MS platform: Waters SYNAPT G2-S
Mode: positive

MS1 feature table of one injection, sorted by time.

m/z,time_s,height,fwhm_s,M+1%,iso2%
201.1597,935,7.3e2,20,-,-
475.0027,935,7.3e2,103,-,-
747.5872,935,6.0e2,20,-,-
430.3877,935,5.5e2,34,-,-
503.1055,939,4.7e3,176,-,-
813.6326,939,4.1e3,29,60,-
839.6475,939,2.9e3,25,52,-
775.6168,939,2.3e3,29,39,-
813.6206,939,2.2e3,37,43,-
375.2232,939,2.1e3,34,-,-
792.7035,939,1.4e3,20,-,-
209.0894,939,9.3e2,24,-,-
551.3271,939,7.3e2,22,-,-
840.6660,939,6.1e2,37,-,-
192.8881,939,6.0e2,46,-,-
732.5369,939,5.2e2,17,-,-
800.6101,939,5.0e2,20,-,-
269.2641,939,4.9e2,25,-,-
789.6316,944,6.1e3,29,56,24
282.0510,944,5.5e3,90,-,-
827.6482,944,4.9e3,25,57,-
794.7174,944,3.5e3,24,46,-
801.6343,944,3.4e3,20,59,-
283.0481,944,3.0e3,193,20,-
787.6174,944,2.4e3,29,-,-
489.0537,944,2.3e3,79,36,38
806.7160,944,2.3e3,20,27,-
780.7050,944,1.6e3,29,-,-
324.9862,944,1.3e3,95,-,-
268.9959,944,9.6e2,41,-,-
401.9834,944,8.7e2,74,-,-
328.9644,944,8.4e2,24,-,-
521.4550,944,8.1e2,46,-,-
191.0012,944,7.7e2,78,-,-
266.9986,947,5.2e3,74,-,-
430.0878,947,4.2e3,107,-,-
820.7329,947,4.0e3,24,64,-
326.9653,947,3.8e3,79,-,-
221.0841,947,3.6e3,201,24,-
782.7201,947,3.4e3,25,55,-
768.7063,947,2.4e3,20,49,-
268.9780,947,2.4e3,74,-,-
209.0107,947,1.7e3,86,-,-
400.9833,947,1.6e3,90,-,-
267.9987,947,1.6e3,61,-,-
563.4990,947,1.6e3,34,-,-
509.4536,947,1.5e3,29,-,-
834.7370,947,1.5e3,41,-,-
801.6939,947,1.4e3,42,-,-
535.4699,947,1.3e3,37,38,-
327.9646,947,1.1e3,54,-,-
357.0116,947,9.8e2,66,-,-
825.6907,947,9.7e2,25,-,-
799.6663,947,9.3e2,46,-,-
547.4708,947,7.1e2,41,-,-
570.5946,947,6.7e2,29,-,-
787.6735,947,6.7e2,20,-,-
787.5808,947,5.8e2,41,-,-
209.9147,947,5.5e2,74,-,-
325.9876,947,4.9e2,24,-,-
719.5205,947,4.1e2,29,-,-
848.7651,951,5.7e3,29,69,-
207.0322,951,5.5e3,74,25,12
808.7349,951,4.5e3,25,58,-
834.7503,951,3.8e3,25,49,-
523.4703,951,3.4e3,29,46,-
549.4860,951,3.2e3,34,39,-
431.0855,951,3.0e3,83,-,-
504.1060,951,2.4e3,99,-,-
223.0633,951,2.0e3,90,-,-
846.7507,951,2.0e3,29,76,-
575.5015,951,1.8e3,37,-,-
371.0636,951,1.6e3,83,-,-
371.0998,951,1.3e3,69,-,-
601.5163,951,1.3e3,41,-,-
806.7242,951,1.2e3,41,-,-
291.9934,951,9.4e2,90,-,-
754.6912,951,8.2e2,37,-,-
120.9823,951,8.1e2,69,-,-
839.6185,951,7.8e2,115,-,-
192.9802,951,7.7e2,90,-,-
282.9932,951,7.5e2,69,-,-
309.1862,951,5.9e2,41,-,-
248.0582,951,5.1e2,102,-,-
822.7493,956,6.6e3,29,61,-
796.7345,956,6.6e3,24,47,-
810.7506,956,6.5e3,29,53,16
836.7661,956,5.7e3,17,33,-
537.4854,956,3.4e3,25,37,-
668.6145,956,1.7e3,57,45,-
787.6087,956,1.6e3,54,-,-
297.0449,956,1.4e3,140,-,-
827.6999,956,1.3e3,20,-,-
689.1945,956,1.1e3,29,-,-
843.7286,956,9.8e2,29,46,-
509.4575,956,9.8e2,41,-,-
328.9623,956,8.6e2,54,-,-
313.2727,956,6.7e2,111,-,-
563.0714,956,6.4e2,102,-,-
359.0641,956,4.3e2,54,-,-
551.5008,959,6.4e3,29,36,-
577.5168,959,3.6e3,37,44,-
565.5165,959,2.0e3,37,41,-
505.1039,959,1.8e3,169,-,-
815.7058,959,1.5e3,32,-,-
579.5276,959,1.4e3,29,-,-
237.0792,959,1.4e3,61,-,-
179.0350,959,1.3e3,61,-,-
369.3508,959,1.0e3,37,-,-
150.1127,959,9.8e2,115,-,-
210.9906,959,9.0e2,41,-,-
802.6877,959,8.5e2,17,-,-
224.0628,959,6.1e2,54,-,-
382.2530,959,5.4e2,49,-,-
267.9675,959,3.9e2,49,-,-
838.7798,964,3.5e3,32,53,22
603.5308,964,2.3e3,41,38,-
751.2291,964,2.3e3,50,-,-
829.7175,964,1.4e3,29,54,-
445.1183,964,1.1e3,62,-,-
605.5455,964,9.6e2,20,-,-
837.6021,964,8.8e2,123,-,-
308.0247,964,7.9e2,155,-,-
211.9124,964,5.2e2,29,-,-
265.0194,968,1.1e3,78,-,-
297.2171,968,1.0e3,201,-,-
369.3804,968,8.7e2,36,-,-
210.1581,968,5.7e2,41,-,-
282.2053,968,4.6e2,24,-,-
763.2034,973,8.6e2,45,-,-
520.1384,973,5.9e2,42,-,-
638.6061,973,5.5e2,25,-,-
137.0459,973,4.8e2,29,-,-
195.1117,973,4.2e2,24,-,-
837.2433,976,1.6e3,41,-,-
815.6353,976,1.5e3,15,-,-
696.6478,976,1.2e3,110,-,-
788.6034,976,1.0e3,41,-,-
523.4650,976,9.0e2,32,-,-
816.6617,976,8.7e2,41,-,-
372.0638,976,7.8e2,120,-,-
210.1842,976,7.8e2,20,-,-
764.2214,976,7.4e2,42,-,-
823.7438,976,4.3e2,29,-,-
665.4679,976,3.7e2,29,-,-
579.5331,980,1.4e3,49,52,-
764.2152,980,1.1e3,94,-,-
841.6482,980,9.5e2,29,-,-
827.6377,980,8.4e2,32,-,-
551.3261,980,8.2e2,78,-,-
701.4066,980,6.8e2,155,-,-
465.3453,980,6.3e2,69,-,-
506.1043,980,5.9e2,91,-,-
786.5990,985,1.2e3,135,-,-
552.6340,985,1.2e3,74,-,-
512.4129,985,9.1e2,103,-,-
775.6074,985,6.8e2,25,-,-
832.7333,985,5.5e2,49,-,-
495.4405,985,4.7e2,41,-,-
846.7094,988,1.0e3,32,-,-
829.6498,988,8.8e2,54,-,-
186.1852,988,8.8e2,143,-,-
445.0817,988,8.0e2,204,-,-
268.9945,988,6.7e2,36,-,-
233.0755,988,6.4e2,24,-,-
835.5948,988,6.0e2,41,-,-
773.5840,988,5.7e2,29,-,-
363.3108,988,5.5e2,66,-,-
599.5009,988,5.5e2,53,-,-
151.0965,988,5.4e2,78,-,-
522.5953,993,1.9e3,132,41,-
380.2942,993,8.7e2,221,-,-
227.2002,993,8.6e2,287,-,-
689.1841,993,8.3e2,86,-,-
224.1648,993,8.0e2,120,-,-
262.1793,993,5.8e2,66,-,-
551.6295,997,4.5e3,106,-,-
723.5169,997,8.9e2,45,-,-
382.2526,997,8.1e2,29,-,-
540.4432,997,5.5e2,71,-,-
761.5892,997,5.4e2,25,-,-
760.5804,997,4.9e2,20,-,-
105.0342,997,4.4e2,37,-,-
365.2774,997,3.5e2,32,-,-
664.4534,1001,2.7e3,160,-,-
752.2263,1001,1.5e3,62,-,-
519.1369,1001,1.2e3,189,-,-
607.3904,1001,9.5e2,71,-,-
839.6372,1001,9.4e2,34,-,-
309.2193,1001,9.2e2,74,-,-
407.3355,1001,8.7e2,74,-,-
796.7421,1001,8.5e2,25,-,-
309.1888,1001,7.7e2,66,-,-
745.5484,1001,6.9e2,90,-,-
813.6048,1001,6.8e2,41,-,-
459.2784,1001,6.5e2,37,-,-
811.5849,1001,5.5e2,69,-,-
180.1018,1001,5.4e2,172,-,-
207.1483,1001,5.4e2,81,-,-
804.6076,1001,5.0e2,24,-,-
